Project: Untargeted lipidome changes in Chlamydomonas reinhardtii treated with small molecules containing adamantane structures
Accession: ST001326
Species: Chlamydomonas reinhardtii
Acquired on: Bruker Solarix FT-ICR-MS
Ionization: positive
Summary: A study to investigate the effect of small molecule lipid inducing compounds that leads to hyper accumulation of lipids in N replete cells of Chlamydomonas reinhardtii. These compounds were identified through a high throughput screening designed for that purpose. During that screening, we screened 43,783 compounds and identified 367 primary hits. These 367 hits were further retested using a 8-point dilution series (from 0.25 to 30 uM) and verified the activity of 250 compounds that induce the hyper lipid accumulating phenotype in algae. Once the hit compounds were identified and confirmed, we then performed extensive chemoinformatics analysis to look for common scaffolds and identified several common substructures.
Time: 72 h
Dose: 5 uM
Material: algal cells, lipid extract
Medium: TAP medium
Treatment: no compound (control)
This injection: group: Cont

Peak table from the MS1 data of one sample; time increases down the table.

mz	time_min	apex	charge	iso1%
254.857	21.81	4.6e6	3	24
1674.807	21.81	3.8e6	-	-
805.412	21.81	3.0e6	-	-
924.495	21.81	2.8e6	1	57
2256.379	21.81	2.1e6	-	-
255.181	21.81	2.1e6	-	-
832.552	21.81	2.0e6	1	57
382.756	21.82	7.7e6	-	-
755.503	21.82	7.5e6	2	91
755.611	21.82	6.4e6	3	80
756.113	21.82	6.0e6	2	48
1510.317	21.82	5.5e6	-	-
191.129	21.82	5.3e6	-	-
1511.373	21.82	4.5e6	1	61
1701.033	21.82	4.0e6	1	87
191.135	21.82	3.8e6	-	-
254.827	21.82	3.7e6	3	32
255.170	21.82	3.1e6	3	29
152.908	21.82	3.1e6	-	-
191.377	21.82	2.6e6	-	-
191.380	21.82	2.4e6	-	-
503.626	21.82	2.4e6	3	87
152.906	21.82	2.0e6	-	-
402.744	21.82	1.9e6	2	52
724.439	21.83	6.7e6	1	53
805.466	21.83	6.0e6	1	47
1536.513	21.83	3.6e6	1	95
1536.754	21.83	3.2e6	1	110
382.781	21.83	3.1e6	-	-
765.718	21.83	1.8e6	-	-
755.445	21.84	5.7e6	2	90
191.126	21.84	5.2e6	2	14
765.328	21.84	4.4e6	-	-
756.449	21.84	2.5e6	-	-
503.769	21.84	2.4e6	3	101
1515.681	21.84	2.3e6	1	92
1700.722	21.84	1.9e6	1	86
790.407	21.85	7.0e6	1	53
395.240	21.85	6.6e6	1	10
254.836	21.85	3.7e6	-	-
